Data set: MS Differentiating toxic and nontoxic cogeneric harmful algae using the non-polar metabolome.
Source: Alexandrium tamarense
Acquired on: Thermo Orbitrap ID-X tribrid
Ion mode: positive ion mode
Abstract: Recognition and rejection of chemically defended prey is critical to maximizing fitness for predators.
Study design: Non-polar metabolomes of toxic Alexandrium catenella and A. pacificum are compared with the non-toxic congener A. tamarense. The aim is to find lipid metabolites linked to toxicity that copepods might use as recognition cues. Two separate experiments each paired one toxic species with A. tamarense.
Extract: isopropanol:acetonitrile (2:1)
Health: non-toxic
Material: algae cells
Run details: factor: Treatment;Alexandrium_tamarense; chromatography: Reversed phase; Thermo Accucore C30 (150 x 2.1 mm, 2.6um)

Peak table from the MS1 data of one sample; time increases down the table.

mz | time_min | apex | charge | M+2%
437.193 | 1.15 | 1.5e6 | 1 | -
442.259 | 1.15 | 1.1e6 | 1 | -
1069.716 | 1.15 | 9.9e5 | 1 | 31
397.201 | 1.15 | 9.1e5 | 1 | -
488.301 | 1.15 | 7.3e5 | 1 | -
500.301 | 1.15 | 4.3e5 | 1 | -
823.289 | 1.16 | 6.2e5 | 1 | 34
623.111 | 1.17 | 2.0e6 | 1 | 26
536.007 | 1.17 | 1.6e6 | 1 | 26
637.127 | 1.17 | 1.3e6 | 1 | 23
271.144 | 1.17 | 9.9e5 | - | -
244.264 | 1.17 | 8.1e5 | 1 | -
581.065 | 1.17 | 7.6e5 | 1 | 33
662.463 | 1.18 | 1.0e6 | 1 | 6
639.387 | 1.18 | 5.5e5 | 1 | -
432.251 | 1.19 | 4.0e6 | 1 | 3
387.193 | 1.19 | 2.2e6 | 1 | -
474.298 | 1.19 | 8.6e5 | 1 | -
802.589 | 1.19 | 7.5e5 | 1 | 11
488.314 | 1.19 | 6.6e5 | 1 | -
542.390 | 1.19 | 4.9e5 | 1 | -
230.248 | 1.20 | 8.5e5 | 1 | -
616.463 | 1.20 | 6.8e5 | 1 | -
890.641 | 1.20 | 6.2e5 | 1 | 14
332.316 | 1.20 | 5.6e5 | 1 | -
934.667 | 1.20 | 4.7e5 | 1 | 18
846.615 | 1.21 | 7.4e5 | 1 | 16
758.563 | 1.21 | 5.6e5 | 1 | 12
695.325 | 1.23 | 1.5e6 | 1 | 7
958.552 | 1.23 | 1.1e6 | 1 | 20
718.401 | 1.23 | 5.4e5 | 1 | 9
217.159 | 1.23 | 4.3e5 | 1 | -
372.274 | 1.24 | 2.3e6 | 1 | -
337.237 | 1.24 | 5.4e5 | 1 | -
616.406 | 1.24 | 4.3e5 | 1 | -
508.327 | 1.25 | 2.5e6 | 1 | 5
724.442 | 1.26 | 1.8e6 | 1 | 10
271.144 | 1.27 | 1.9e6 | 1 | -
696.411 | 1.27 | 1.1e6 | 1 | 10
361.342 | 1.27 | 4.3e5 | 1 | -
362.975 | 1.27 | 4.6e5 | - | -
528.374 | 1.27 | 4.3e5 | 1 | -
715.225 | 1.30 | 4.5e5 | 1 | -
720.417 | 1.32 | 1.8e6 | 1 | -
1069.716 | 1.32 | 1.4e6 | 1 | 25
304.285 | 1.32 | 1.0e6 | 1 | -
351.253 | 1.32 | 8.7e5 | 1 | -
492.353 | 1.32 | 8.2e5 | 1 | -
640.463 | 1.32 | 7.1e5 | 1 | -
675.359 | 1.32 | 6.9e5 | 1 | 11
674.505 | 1.32 | 5.6e5 | 1 | -
1366.736 | 1.32 | 5.3e5 | 1 | 37
1086.743 | 1.32 | 4.8e5 | 1 | 20
1091.698 | 1.32 | 4.7e5 | 1 | 25
513.306 | 1.32 | 4.5e5 | 1 | -
552.411 | 1.33 | 1.4e6 | 1 | 5
596.437 | 1.33 | 1.1e6 | 1 | 8
304.140 | 1.33 | 7.1e5 | 1 | 12
510.343 | 1.34 | 4.2e6 | 1 | 4
508.384 | 1.34 | 1.6e6 | 1 | 5
464.358 | 1.34 | 1.5e6 | 1 | -
420.332 | 1.34 | 7.1e5 | 1 | -
887.494 | 1.34 | 5.2e5 | 1 | 16
448.327 | 1.35 | 1.8e6 | 1 | -
958.552 | 1.35 | 1.6e6 | 1 | 19
905.505 | 1.35 | 4.5e5 | 1 | 15
448.363 | 1.35 | 4.3e5 | 1 | -
354.984 | 1.36 | 1.0e6 | - | -
877.468 | 1.38 | 7.6e5 | 1 | 6
855.486 | 1.38 | 3.9e5 | 1 | 13
493.356 | 1.39 | 4.5e5 | - | -
492.353 | 1.40 | 2.5e6 | 1 | 4
297.326 | 1.40 | 1.2e6 | 1 | -
806.438 | 1.40 | 6.1e5 | 1 | -
546.294 | 1.40 | 4.1e5 | 1 | 12
1083.732 | 1.41 | 4.1e5 | 1 | 24
458.288 | 1.42 | 7.1e5 | 1 | -
1043.555 | 1.43 | 2.3e6 | 1 | 23
257.190 | 1.43 | 1.8e6 | 1 | -
493.280 | 1.43 | 1.5e6 | 1 | 6
1038.600 | 1.43 | 8.2e5 | 1 | 22
536.358 | 1.43 | 8.1e5 | 1 | -
331.227 | 1.43 | 6.8e5 | 1 | -
512.358 | 1.43 | 6.4e5 | 1 | 38
239.179 | 1.43 | 5.1e5 | 1 | -
215.179 | 1.43 | 4.8e5 | 1 | -
511.290 | 1.44 | 1.4e6 | 1 | -
664.385 | 1.45 | 1.1e6 | - | -
732.547 | 1.45 | 6.4e5 | 1 | 9
629.347 | 1.45 | 5.9e5 | 1 | 10
692.416 | 1.46 | 2.5e6 | 1 | 10
637.229 | 1.46 | 4.2e5 | 1 | -
495.295 | 1.47 | 6.1e5 | - | -
542.390 | 1.47 | 5.4e5 | 1 | -
586.416 | 1.47 | 4.1e5 | 1 | -
498.364 | 1.48 | 4.1e5 | 1 | -
371.327 | 1.49 | 4.3e5 | - | -
525.344 | 1.50 | 1.8e6 | 1 | 5
724.442 | 1.50 | 1.3e6 | 1 | 11
718.401 | 1.51 | 2.2e6 | 1 | 8
332.331 | 1.51 | 5.7e5 | 1 | -
398.326 | 1.52 | 9.2e5 | 1 | -
335.258 | 1.52 | 6.1e5 | 1 | -
293.211 | 1.52 | 5.9e5 | 1 | -
275.201 | 1.52 | 5.8e5 | 1 | -
388.212 | 1.53 | 8.8e5 | 1 | -
752.473 | 1.53 | 7.8e5 | 1 | 15
677.379 | 1.53 | 5.7e5 | 1 | 29
513.306 | 1.54 | 1.4e6 | 1 | -
1047.586 | 1.54 | 1.2e6 | 1 | 26
259.206 | 1.54 | 9.2e5 | 1 | -
644.385 | 1.54 | 6.0e5 | 1 | -
333.242 | 1.54 | 5.2e5 | - | -
1042.631 | 1.54 | 4.0e5 | 1 | -
303.195 | 1.55 | 7.6e5 | 1 | -
348.253 | 1.55 | 5.3e5 | - | -
589.313 | 1.55 | 5.1e5 | 1 | -
267.172 | 1.56 | 8.2e5 | - | -
354.984 | 1.56 | 4.3e5 | - | -
996.623 | 1.57 | 8.3e5 | 1 | -
646.326 | 1.57 | 6.4e5 | 1 | -
923.678 | 1.57 | 5.9e5 | 1 | -
790.589 | 1.57 | 5.9e5 | 1 | -
365.269 | 1.57 | 4.3e5 | - | -
484.324 | 1.58 | 4.1e6 | 1 | -
907.698 | 1.58 | 3.4e6 | 1 | 17
929.680 | 1.58 | 1.7e6 | 1 | 21
400.306 | 1.58 | 1.6e6 | 1 | -
562.359 | 1.58 | 5.3e5 | 1 | -
476.358 | 1.59 | 7.4e5 | - | -
332.331 | 1.60 | 2.2e6 | 1 | -
358.201 | 1.60 | 9.8e5 | 1 | -
313.143 | 1.60 | 8.7e5 | 1 | -
316.321 | 1.61 | 2.9e6 | 1 | -
258.279 | 1.61 | 4.6e5 | 1 | -
693.419 | 1.62 | 4.7e5 | - | -
584.356 | 1.62 | 1.0e6 | 1 | -
495.340 | 1.62 | 5.6e5 | 2 | -
428.337 | 1.63 | 3.5e6 | 1 | -
309.206 | 1.63 | 2.5e6 | 1 | -
341.232 | 1.63 | 1.9e6 | 1 | 4
442.353 | 1.63 | 1.8e6 | 1 | -
546.364 | 1.63 | 9.2e5 | 1 | -
358.259 | 1.63 | 7.3e5 | 1 | -
972.647 | 1.63 | 6.2e5 | 1 | -
854.454 | 1.63 | 5.0e5 | 1 | 20
473.327 | 1.63 | 4.9e5 | 2 | -
884.594 | 1.64 | 2.1e6 | 1 | 17
337.237 | 1.64 | 1.5e6 | 1 | -
708.411 | 1.64 | 1.4e6 | 1 | 9
928.621 | 1.64 | 1.2e6 | 1 | 13
277.180 | 1.64 | 1.2e6 | 1 | -
363.214 | 1.64 | 8.0e5 | 1 | -
451.314 | 1.64 | 6.3e5 | 2 | -
680.380 | 1.65 | 1.0e6 | 1 | -
472.340 | 1.65 | 5.5e5 | 1 | -
443.288 | 1.65 | 4.9e5 | 1 | -
421.233 | 1.66 | 1.8e6 | 1 | -
299.162 | 1.66 | 4.9e5 | - | -
819.476 | 1.66 | 3.9e5 | 1 | -
512.379 | 1.67 | 4.0e5 | - | -
354.984 | 1.68 | 4.2e6 | 1 | 18
205.086 | 1.68 | 1.8e6 | 1 | -
301.141 | 1.68 | 1.6e6 | 1 | -
868.469 | 1.68 | 7.2e5 | 1 | -
704.516 | 1.68 | 6.7e5 | 1 | -
324.217 | 1.68 | 4.9e5 | 1 | -
150.027 | 1.68 | 4.8e5 | - | -
748.542 | 1.68 | 4.5e5 | 1 | -
994.537 | 1.69 | 5.5e5 | 1 | -
848.631 | 1.69 | 5.4e5 | 1 | -
669.419 | 1.69 | 3.9e5 | - | -
660.489 | 1.70 | 1.3e6 | 1 | 9
422.303 | 1.70 | 5.7e5 | 1 | -
616.463 | 1.71 | 2.3e6 | 1 | -
625.392 | 1.71 | 4.5e5 | 1 | -
1123.740 | 1.72 | 2.7e6 | 1 | 28
1145.722 | 1.72 | 9.2e5 | 1 | -
533.366 | 1.72 | 5.1e5 | - | -
377.269 | 1.73 | 8.6e5 | 1 | -
493.314 | 1.73 | 6.4e5 | - | -
173.449 | 1.73 | 5.9e5 | - | -
537.340 | 1.73 | 5.1e5 | - | -
996.553 | 1.73 | 4.0e5 | 1 | -
512.416 | 1.74 | 1.0e6 | 1 | -
489.340 | 1.74 | 7.7e5 | - | -
561.304 | 1.74 | 6.6e5 | - | -
516.389 | 1.74 | 6.4e5 | - | -
649.229 | 1.74 | 5.5e5 | - | -
472.363 | 1.74 | 5.2e5 | 1 | -
467.302 | 1.74 | 4.4e5 | - | -
468.389 | 1.74 | 3.6e6 | 1 | -
401.287 | 1.74 | 2.5e6 | 1 | -
444.332 | 1.74 | 2.1e6 | 1 | -
445.314 | 1.74 | 2.0e6 | 1 | -
423.332 | 1.74 | 1.0e6 | - | -
646.395 | 1.74 | 9.5e5 | 1 | -
400.306 | 1.74 | 5.0e5 | - | -
452.395 | 1.74 | 4.0e5 | - | -
713.282 | 1.75 | 8.9e5 | 1 | -
